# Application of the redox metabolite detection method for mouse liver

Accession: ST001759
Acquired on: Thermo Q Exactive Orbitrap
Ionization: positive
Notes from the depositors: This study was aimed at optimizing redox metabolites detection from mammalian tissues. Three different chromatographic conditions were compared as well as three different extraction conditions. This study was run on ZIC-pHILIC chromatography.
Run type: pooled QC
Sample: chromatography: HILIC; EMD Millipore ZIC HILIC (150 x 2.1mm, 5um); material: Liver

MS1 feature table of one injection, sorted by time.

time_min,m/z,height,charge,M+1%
14.69,255.097,2.1e4,-,-
14.69,150.092,1.8e4,-,-
14.72,159.100,2.2e4,-,-
14.72,155.982,1.9e4,-,-
14.72,210.170,1.8e4,-,-
14.74,362.898,2.2e4,-,-
14.74,476.394,2.1e4,-,-
14.74,832.238,1.9e4,-,-
14.74,118.050,1.9e4,-,-
14.74,346.031,1.6e4,-,-
14.77,125.038,2.7e4,-,-
14.77,326.147,2.2e4,-,-
14.77,415.042,1.7e4,-,-
14.77,213.148,1.4e4,-,-
14.79,187.097,2.5e4,-,-
14.79,157.086,2.4e4,-,-
14.79,422.865,2.3e4,-,-
14.79,159.157,1.7e4,-,-
14.79,340.882,1.7e4,-,-
14.82,408.273,2.9e4,-,-
14.82,173.165,2.6e4,-,-
14.82,156.102,2.1e4,-,-
14.82,193.159,1.9e4,-,-
14.82,204.160,1.7e4,-,-
14.82,121.076,1.6e4,-,-
14.82,512.415,1.6e4,-,-
14.84,448.290,4.1e4,-,-
14.84,437.345,2.5e4,-,-
14.84,449.366,2.5e4,-,-
14.84,312.167,2.3e4,-,-
14.84,166.098,2.2e4,-,-
14.84,124.076,2.1e4,-,-
14.84,493.349,1.8e4,-,-
14.87,221.138,2.5e4,-,-
14.87,112.076,2.4e4,-,-
14.87,176.989,1.8e4,-,-
14.89,350.326,2.6e4,-,-
14.89,96.044,2.4e4,-,-
14.89,125.038,2.2e4,-,-
14.89,84.044,2.0e4,-,-
14.89,137.025,1.9e4,-,-
14.89,208.133,1.8e4,-,-
14.89,452.881,1.7e4,-,-
14.89,476.394,1.7e4,-,-
14.89,344.034,1.6e4,-,-
14.92,305.268,2.1e4,-,-
14.92,375.925,1.6e4,-,-
14.92,210.113,1.6e4,-,-
14.92,200.173,1.5e4,-,-
14.97,468.389,2.2e4,-,-
14.97,204.123,2.2e4,-,-
14.97,342.861,2.0e4,-,-
15.00,183.138,2.5e4,-,-
15.00,292.202,2.3e4,-,-
15.00,465.377,2.2e4,-,-
15.00,87.044,2.1e4,-,-
15.00,121.101,1.9e4,-,-
15.00,179.091,1.8e4,-,-
15.00,203.143,1.7e4,-,-
15.00,249.206,1.5e4,-,-
15.02,148.025,2.5e4,-,-
15.02,133.101,2.5e4,-,-
15.02,124.041,2.2e4,-,-
15.02,83.086,2.0e4,-,-
15.02,380.337,1.5e4,-,-
15.02,346.032,1.3e4,-,-
15.05,686.200,2.3e4,-,-
15.05,111.117,1.9e4,-,-
15.05,102.013,1.9e4,-,-
15.07,164.107,2.1e4,-,-
15.07,230.140,2.1e4,-,-
15.07,184.133,1.8e4,-,-
15.07,234.149,1.7e4,-,-
15.07,453.903,1.3e4,-,-
15.10,424.363,2.0e4,-,-
15.10,270.279,2.0e4,-,-
15.10,343.895,1.8e4,-,-
15.10,117.960,1.6e4,-,-
15.10,234.134,1.4e4,-,-
15.12,266.915,2.2e4,-,-
15.12,570.457,1.8e4,-,-
15.12,100.039,1.8e4,-,-
15.12,155.070,1.6e4,-,-
15.15,98.984,5.6e4,-,-
15.15,193.123,2.0e4,-,-
15.15,172.141,1.8e4,-,-
15.15,613.181,1.7e4,-,-
15.15,136.112,1.7e4,-,-
15.15,220.199,1.6e4,-,-
15.17,178.903,2.3e4,-,-
15.17,159.100,2.2e4,-,-
15.17,195.138,2.2e4,-,-
15.17,140.107,2.0e4,-,-
15.17,336.311,1.9e4,-,-
15.17,154.123,1.7e4,-,-
15.17,378.874,1.6e4,-,-
15.20,251.047,3.1e4,-,-
15.20,624.235,2.3e4,-,-
15.20,300.923,1.8e4,-,-
15.20,364.136,1.7e4,-,-
15.20,204.160,1.7e4,-,-
15.20,277.923,1.5e4,-,-
15.22,254.175,1.9e4,-,-
15.22,335.907,1.4e4,-,-
15.25,664.462,2.9e4,-,-
15.25,333.334,2.8e4,-,-
15.25,394.352,2.2e4,-,-
15.25,193.159,2.0e4,-,-
15.25,285.200,2.0e4,-,-
15.25,124.097,1.9e4,-,-
15.25,165.091,1.8e4,-,-
15.25,457.158,1.6e4,-,-
15.25,340.882,1.5e4,-,-
15.25,158.165,1.5e4,-,-
15.27,74.098,3.5e4,-,-
15.30,166.065,2.2e4,-,-
15.30,221.074,2.0e4,-,-
15.30,154.948,1.3e4,-,-
15.32,98.984,5.4e4,-,-
15.32,317.149,2.2e4,-,-
15.32,375.926,2.0e4,-,-
15.32,170.154,1.9e4,-,-
15.32,261.121,1.7e4,-,-
15.32,152.107,1.4e4,-,-
15.32,229.143,1.4e4,-,-
15.32,202.934,1.2e4,-,-
15.35,314.147,2.8e4,-,-
15.35,344.034,2.3e4,-,-
15.35,125.038,2.2e4,-,-
15.35,144.175,2.0e4,-,-
15.35,375.902,2.0e4,-,-
15.35,412.850,1.6e4,-,-
15.35,173.081,1.5e4,-,-
15.37,222.113,2.2e4,-,-
15.37,293.175,2.1e4,-,-
15.37,224.186,1.9e4,-,-
15.37,250.892,1.6e4,-,-
15.37,186.113,1.6e4,-,-
15.37,175.112,1.3e4,-,-
15.40,99.055,1.8e4,-,-
15.40,309.227,1.8e4,-,-
15.40,108.044,1.3e4,-,-
15.40,215.974,1.2e4,-,-
15.42,250.994,1.4e4,-,-
15.45,448.350,2.1e4,-,-
15.45,400.856,1.8e4,-,-
15.45,437.345,1.7e4,-,-
15.45,306.300,1.5e4,-,-
15.45,187.945,1.4e4,-,-
15.47,262.165,1.9e4,-,-
15.47,342.861,1.9e4,-,-
15.47,213.149,1.8e4,-,-
15.47,179.991,1.8e4,-,-
15.47,155.982,1.6e4,-,-
15.50,832.239,2.1e4,-,-
15.50,175.133,2.0e4,-,-
15.50,116.017,1.9e4,-,-
15.50,125.060,1.8e4,-,-
15.50,111.055,1.6e4,-,-
15.50,512.416,1.5e4,-,-
15.52,204.123,3.1e4,-,-
15.52,157.086,2.7e4,-,-
15.52,203.053,2.3e4,-,-
15.52,292.202,2.1e4,-,-
15.52,202.144,1.5e4,-,-
15.52,200.128,1.3e4,-,-
15.55,118.065,2.0e4,-,-
15.55,121.101,1.8e4,-,-
15.57,139.050,6.4e4,-,-
15.57,210.170,2.1e4,-,-
15.57,217.950,2.0e4,-,-
15.57,457.158,2.0e4,-,-
15.57,375.902,2.0e4,-,-
15.57,220.199,1.9e4,-,-
15.57,227.128,1.4e4,-,-
15.60,394.353,1.8e4,-,-
15.60,294.122,1.8e4,-,-
15.60,250.892,1.6e4,-,-
15.60,179.092,1.5e4,-,-
15.60,210.113,1.4e4,-,-
15.60,268.191,1.3e4,-,-
15.62,118.050,2.1e4,-,-
15.62,418.893,1.5e4,-,-
15.62,127.087,1.5e4,-,-
15.62,297.058,1.3e4,-,-
15.65,122.097,2.7e4,-,-
15.65,227.201,2.1e4,-,-
15.65,624.235,1.8e4,-,-
15.65,199.133,1.8e4,-,-
15.65,300.202,1.8e4,-,-
15.65,760.220,1.7e4,-,-
15.65,266.915,1.4e4,-,-
15.65,181.086,1.4e4,-,-
15.70,125.037,2.3e4,-,-
15.70,686.200,2.2e4,-,-
15.70,124.097,2.0e4,-,-
15.70,229.143,1.5e4,-,-
15.72,448.350,1.8e4,-,-
15.72,211.097,1.8e4,-,-
15.72,166.098,1.7e4,-,-
